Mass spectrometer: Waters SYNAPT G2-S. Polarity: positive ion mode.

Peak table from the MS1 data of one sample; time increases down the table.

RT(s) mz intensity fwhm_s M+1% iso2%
247 388.2050 3.3e3 14 - -
247 251.1377 3.2e3 17 - -
247 517.7392 2.5e3 17 50 -
247 550.2732 2.0e3 29 - -
247 413.2081 1.5e3 46 - -
247 407.2251 1.5e3 26 - -
247 499.2638 1.0e3 59 - -
247 504.2381 6.8e2 41 - -
250 579.2860 7.0e3 26 - -
250 520.9326 6.2e3 21 83 -
250 302.1954 4.8e3 29 - -
250 434.7181 4.0e3 21 - -
250 301.0972 3.7e3 34 - -
250 430.2139 1.9e3 21 - -
250 530.7708 1.3e3 38 96 -
250 393.7197 1.3e3 38 - -
250 194.1174 1.1e3 184 - -
250 211.1442 1.0e3 29 - -
250 510.2693 9.0e2 33 - -
255 229.1545 3.1e3 34 - -
255 382.7275 1.7e3 29 - -
255 369.2224 1.2e3 67 - -
255 363.2003 1.2e3 50 - -
255 439.0134 1.1e3 55 - -
255 415.2283 1.0e3 24 - -
255 490.5780 8.2e2 17 - -
255 587.2873 8.1e2 38 - -
255 100.9568 6.4e2 54 - -
259 842.0831 1.6e3 42 - -
259 543.2894 1.5e3 62 - -
259 600.2904 1.5e3 43 - -
259 357.2113 1.4e3 22 - -
259 306.6578 1.0e3 38 - -
259 343.1978 8.4e2 38 - -
259 462.0850 7.9e2 50 - -
264 205.0970 6.2e3 12 - -
264 846.0916 2.7e3 34 - -
264 564.2861 1.7e3 29 - -
264 647.1220 1.4e3 16 - -
264 682.3347 1.3e3 33 - -
264 288.2024 1.2e3 100 - -
268 615.2802 2.7e3 30 - -
268 582.3042 2.6e3 29 - -
268 447.0000 1.3e3 42 - -
268 823.6084 1.2e3 30 - -
268 460.2393 1.2e3 30 - -
268 407.2341 8.9e2 47 - -
268 816.1257 8.1e2 30 - -
271 461.0807 3.3e3 68 - -
271 285.0982 2.1e3 33 - -
271 765.3454 2.0e3 33 - -
271 245.0585 2.0e3 26 - -
271 635.3250 1.1e3 59 - -
271 477.2564 9.0e2 50 - -
276 639.2000 5.0e3 21 - -
276 451.2303 4.5e3 17 - -
276 271.1157 3.4e3 21 - -
276 477.0457 2.4e3 64 - -
276 315.1081 2.0e3 16 - -
276 413.2140 1.4e3 30 - -
276 517.2706 1.1e3 38 - -
276 560.2898 8.7e2 38 - -
280 479.0914 6.3e3 38 - -
280 820.3860 6.2e3 17 - -
280 825.3773 4.7e3 12 - -
280 805.4074 3.4e3 35 - -
280 412.5573 2.3e3 68 - -
280 493.0179 1.6e3 47 - -
280 431.5312 1.3e3 30 - -
280 235.0597 1.3e3 52 - -
280 495.0587 1.2e3 26 - -
285 521.2678 8.0e3 38 - -
285 578.9531 7.5e3 21 117 -
285 521.5972 3.8e3 37 - -
285 478.7813 2.2e3 17 - -
285 434.9686 2.1e3 38 - -
285 633.3131 2.0e3 33 - -
285 586.2827 2.0e3 75 - -
285 504.2591 1.8e3 73 - -
285 501.0731 1.5e3 35 - -
285 475.1235 1.3e3 30 - -
289 647.3222 5.3e3 21 - -
289 415.2251 3.0e3 47 - -
289 497.6152 1.4e3 16 - -
294 279.0928 7.9e3 518 - -
294 383.2086 4.8e3 21 - -
294 421.2194 4.7e3 16 - -
294 510.6078 3.6e3 21 - -
294 568.2906 3.5e3 42 - -
294 610.8205 2.8e3 30 - -
294 491.2431 2.5e3 59 - -
294 508.1036 2.5e3 25 - -
294 543.2716 2.4e3 59 - -
294 500.2497 2.0e3 68 - -
294 567.2647 1.4e3 30 - -
297 521.2616 5.6e3 38 21 -
297 116.0706 2.8e3 115 - -
297 632.8096 2.2e3 16 - -
297 419.2281 2.2e3 46 - -
297 668.2996 1.9e3 47 - -
297 405.2206 1.5e3 38 - -
297 550.2742 1.3e3 16 - -
301 698.7628 7.6e3 30 - -
301 464.7740 6.3e3 16 - -
301 640.2515 5.9e3 17 - -
301 637.3357 3.2e3 35 - -
301 417.2314 2.5e3 33 - -
301 519.2658 2.2e3 30 - -
301 536.2749 2.1e3 42 - -
301 561.2718 1.6e3 26 - -
301 598.7780 1.6e3 54 112 -
301 594.2779 1.4e3 64 - -
306 657.3217 3.6e3 17 - -
306 407.2258 3.3e3 21 - -
306 408.2318 2.5e3 30 - -
306 519.1135 1.7e3 63 - -
306 546.2751 1.2e3 25 - -
310 490.7451 3.8e3 42 - -
310 567.2787 3.6e3 46 - -
310 646.3392 2.9e3 17 - -
310 649.2993 1.6e3 30 - -
315 393.2142 2.3e3 33 - -
315 462.2507 2.2e3 51 - -
315 721.3170 2.1e3 17 - -
315 554.2941 2.0e3 35 - -
315 445.2440 1.8e3 47 - -
315 593.2948 1.7e3 25 - -
315 553.7910 1.6e3 21 - -
315 560.2787 1.5e3 38 - -
315 558.2889 1.5e3 33 - -
315 544.2868 1.4e3 30 - -
315 213.1231 1.3e3 59 - -
318 551.7754 4.3e3 25 - -
318 474.7506 3.2e3 30 - -
318 465.2540 3.1e3 33 - -
318 490.2585 2.8e3 54 - -
318 451.2385 2.7e3 60 - -
318 571.3129 2.3e3 26 - -
318 646.2794 2.2e3 25 - -
318 483.2599 1.8e3 54 - -
318 549.2608 1.3e3 17 - -
318 208.9434 1.1e3 130 - -
323 498.2575 5.0e3 21 - -
323 480.2408 4.7e3 17 28 -
323 528.7666 3.4e3 17 106 -
323 381.2089 3.0e3 21 - -
323 632.2955 2.8e3 39 - -
323 576.7891 2.7e3 17 65 -
323 456.2320 2.6e3 21 - -
323 129.1023 2.5e3 181 - -
323 446.2347 1.8e3 42 - -
323 502.2579 1.7e3 56 - -
323 591.2835 1.6e3 42 - -
323 584.2864 1.5e3 25 - -
323 571.2897 1.5e3 39 - -
323 511.2418 1.4e3 56 - -
323 512.2484 1.3e3 38 - -
323 538.2739 1.3e3 21 - -
323 650.3254 1.2e3 17 - -
323 722.8543 1.2e3 47 - -
327 708.3548 4.3e3 17 - -
327 487.2513 3.6e3 30 50 -
327 524.7682 2.9e3 25 79 -
327 839.2771 2.5e3 72 - -
327 839.1535 2.1e3 44 - -
327 563.2889 2.0e3 44 - -
327 682.3404 2.0e3 89 - -
327 617.3171 1.8e3 33 - -
327 646.3012 1.7e3 81 - -
327 572.3139 1.5e3 16 - -
327 167.9171 1.5e3 225 - -
327 608.9542 1.4e3 17 - -
327 502.2460 1.3e3 21 - -
331 640.3294 4.6e3 12 - -
331 722.8644 3.4e3 51 89 -
331 609.2949 2.6e3 105 - -
331 585.3058 2.1e3 42 - -
331 662.3329 2.0e3 33 - -
331 503.2592 2.0e3 39 - -
331 604.2849 1.9e3 47 - -
331 597.2867 1.7e3 42 - -
331 594.3210 1.7e3 26 - -
336 465.2783 6.8e3 12 - -
336 590.2988 5.5e3 26 - -
336 582.3008 4.3e3 44 58 -
336 472.2360 2.9e3 39 - -
336 609.2834 2.5e3 56 - -
336 511.2804 2.5e3 33 - -
336 557.2898 2.3e3 60 - -
336 406.2169 2.3e3 33 - -
336 417.2120 1.8e3 21 - -
336 411.7428 1.8e3 25 - -
336 602.3027 1.7e3 47 - -
336 524.2759 1.5e3 26 - -
336 715.3509 1.3e3 65 - -
336 423.2256 1.1e3 42 - -
340 541.2640 8.1e3 25 - -
340 409.2131 4.4e3 21 - -
340 468.2795 4.2e3 26 - -
340 552.2543 3.2e3 25 - -
340 425.2238 3.0e3 17 - -
340 531.2805 2.7e3 60 42 -
340 754.3157 2.5e3 39 - -
340 421.2173 2.0e3 63 - -
340 533.2860 1.9e3 22 - -
340 569.2929 1.8e3 65 - -
340 600.2748 1.4e3 35 - -
345 492.1440 5.8e3 17 - -
345 540.2774 5.7e3 39 54 -
345 653.3175 3.3e3 25 - -
345 551.2758 3.2e3 39 - -
345 581.2954 2.2e3 63 - -
345 527.2772 1.9e3 56 - -
345 597.3103 1.7e3 21 - -
345 522.2647 1.6e3 72 - -
345 512.7501 1.5e3 56 - -
345 673.3155 1.4e3 30 - -
345 691.3427 1.3e3 33 - -
348 603.6491 4.9e3 47 - -
348 721.3118 4.6e3 21 - -
348 658.0161 4.5e3 33 - -
348 508.1044 3.1e3 52 61 -
348 428.0351 2.7e3 68 - -
348 549.2756 2.0e3 60 - -
348 648.3079 1.9e3 30 - -
348 503.2106 1.8e3 30 - -
348 485.2613 1.7e3 47 - -
353 561.2841 5.9e3 17 - -
353 497.1136 4.3e3 47 55 -
353 603.2474 4.1e3 38 41 -
353 603.8504 3.9e3 47 - -
353 583.2660 3.1e3 33 74 -
353 839.4073 2.5e3 68 - -
353 827.3980 2.4e3 33 - -
353 680.3332 2.3e3 60 - -
353 754.0601 2.2e3 47 - -
353 458.2549 1.6e3 46 - -
353 663.3333 1.6e3 35 - -
357 307.0794 5.8e3 60 - -
357 839.0732 5.3e3 21 58 -
357 830.1250 4.8e3 21 38 -
357 824.1080 4.5e3 21 - -
357 665.3384 3.7e3 51 - -
357 839.3987 3.2e3 51 - -
357 604.0500 2.5e3 47 - -
357 420.0402 2.5e3 16 - -
357 560.2635 2.5e3 42 - -
357 682.0184 2.4e3 33 - -
357 471.2246 2.4e3 26 - -
357 771.3321 2.2e3 26 - -
357 521.2650 2.2e3 42 - -
357 846.0905 2.2e3 30 - -
357 650.3115 2.1e3 68 47 -
357 645.3113 1.8e3 33 - -
357 578.2829 1.7e3 21 - -
357 660.3281 1.5e3 30 - -
357 562.2787 1.3e3 33 - -
357 139.9878 1.1e3 42 - -
361 678.2904 3.4e3 25 - -
361 562.2948 2.0e3 30 - -
361 675.3134 2.0e3 30 - -
361 739.3597 1.4e3 35 - -
361 489.2379 1.2e3 21 - -
361 533.2595 1.2e3 39 - -
366 708.3493 6.5e3 26 - -
366 479.2602 6.1e3 21 - -
366 668.3078 3.0e3 38 - -
366 844.4115 2.3e3 73 - -
366 633.3240 2.2e3 38 - -
366 740.3603 2.1e3 35 - -
366 570.2915 1.8e3 30 - -
366 692.3280 1.8e3 72 - -
366 603.3040 1.5e3 38 - -
366 591.2920 1.5e3 38 - -
366 637.2936 1.3e3 35 - -
369 728.0415 8.1e3 25 - -
369 520.2835 6.1e3 26 - -
369 658.3487 5.6e3 30 - -
369 582.2948 3.8e3 17 - -
369 513.7602 2.8e3 26 - -
369 717.3625 2.2e3 33 - -
369 728.3409 1.8e3 47 - -
369 263.1386 1.7e3 38 - -
369 666.3133 1.7e3 21 - -
369 195.9119 1.7e3 228 - -
369 673.3349 1.6e3 17 - -
369 537.2674 1.5e3 17 - -
369 268.9099 1.3e3 86 - -
374 461.0810 4.4e3 25 - -
374 573.3114 4.0e3 17 - -
374 494.2625 3.4e3 21 - -
374 601.3110 2.8e3 25 - -
374 683.3278 2.6e3 30 - -
374 676.3264 2.1e3 26 - -
374 308.0870 1.8e3 68 - -
374 462.2373 1.7e3 33 - -
374 615.3006 1.4e3 30 - -
374 680.3081 1.4e3 30 - -
378 590.2954 6.2e3 16 - -
378 533.2801 2.6e3 17 - -
378 631.2921 2.4e3 55 - -
378 588.2875 2.1e3 65 - -
378 576.2981 1.9e3 46 - -
378 592.2771 1.9e3 25 - -
378 844.5269 1.8e3 42 - -
378 653.3363 1.8e3 33 - -
378 525.2775 1.6e3 26 - -
378 674.3321 1.1e3 42 - -
383 844.6472 2.5e3 51 - -
383 709.3456 2.3e3 60 - -
383 774.3803 2.0e3 42 - -
383 702.3501 1.7e3 21 - -
383 191.9401 1.7e3 128 - -
383 662.3254 1.5e3 25 - -
383 137.9875 1.5e3 228 - -
383 488.2590 1.5e3 47 - -
387 622.3108 4.7e3 12 - -
387 303.1078 4.3e3 47 - -
387 708.3589 2.4e3 47 - -
387 693.3440 1.8e3 60 - -
387 561.2826 1.7e3 21 - -
387 844.6588 1.5e3 42 - -
387 643.3283 1.5e3 25 - -
387 596.2829 1.5e3 81 - -
387 845.4050 1.4e3 38 - -
390 215.1251 4.8e3 30 - -
390 190.9330 4.6e3 369 - -
390 581.2895 4.1e3 26 - -
390 632.3087 3.7e3 42 - -
390 603.2935 3.1e3 56 - -
390 672.3336 2.9e3 63 - -
390 767.3887 2.8e3 25 - -
390 844.7784 2.6e3 47 - -
390 803.3965 2.5e3 26 66 -
390 130.9664 2.3e3 369 - -
390 577.2847 1.9e3 55 - -
395 760.0615 3.6e3 16 - -
395 112.9559 3.1e3 365 - -
395 782.0416 2.7e3 21 - -
395 610.3102 2.4e3 25 - -
395 694.3501 2.1e3 39 - -
395 598.2896 2.0e3 51 - -
395 563.2962 1.9e3 47 - -
395 712.3250 1.7e3 21 - -
395 614.3063 1.5e3 26 - -
399 514.2578 3.1e3 39 - -
399 623.2860 3.0e3 21 - -
399 638.3006 2.7e3 35 - -
399 744.2684 2.6e3 33 - -
399 701.8184 1.9e3 25 - -
399 581.3044 1.8e3 30 - -
399 583.2814 1.8e3 42 - -
399 601.3429 1.8e3 26 - -
399 812.3884 1.6e3 42 - -
399 732.3410 1.5e3 42 - -
399 849.3951 1.4e3 33 - -
399 808.3712 1.3e3 42 - -
404 527.7556 6.1e3 17 37 -
404 516.7645 4.3e3 17 - -
404 687.3230 2.4e3 47 - -
404 581.2797 2.4e3 47 - -
404 546.2822 2.2e3 55 - -
404 788.8802 2.2e3 65 - -
404 669.3368 2.2e3 68 - -
404 589.2888 2.2e3 65 - -
404 574.2819 1.9e3 60 - -
404 843.4023 1.8e3 30 - -
404 702.3324 1.8e3 30 - -
404 677.3295 1.8e3 38 - -
404 708.3242 1.4e3 30 - -
408 461.2503 5.8e3 47 - -
408 783.3697 2.3e3 73 - -
408 540.2674 2.2e3 68 - -
408 770.3823 2.1e3 17 - -
408 467.2485 2.1e3 42 - -
408 818.3955 2.1e3 47 - -
408 490.2553 2.1e3 43 - -
408 578.2986 2.0e3 30 - -
408 301.0746 1.9e3 253 - -
408 642.3027 1.9e3 42 - -
408 420.0395 1.9e3 30 - -
408 838.4045 1.8e3 25 - -
408 585.3046 1.4e3 38 - -
408 669.3066 1.4e3 30 - -
413 573.0344 7.1e3 21 - -
413 458.4284 6.3e3 21 - -
413 620.3102 4.9e3 35 - -
413 147.0764 4.6e3 12 - -
413 653.2848 4.4e3 37 55 -
413 828.7393 3.6e3 33 - -
413 848.4059 2.7e3 21 - -
413 604.3063 2.5e3 94 - -
413 573.5325 2.4e3 26 - -
413 653.3282 2.3e3 44 - -
413 804.3769 1.9e3 63 - -
413 787.3640 1.9e3 35 - -
413 524.2684 1.9e3 42 - -
413 477.0472 1.6e3 17 - -
413 726.3525 1.6e3 30 - -
416 663.3354 5.0e3 30 - -
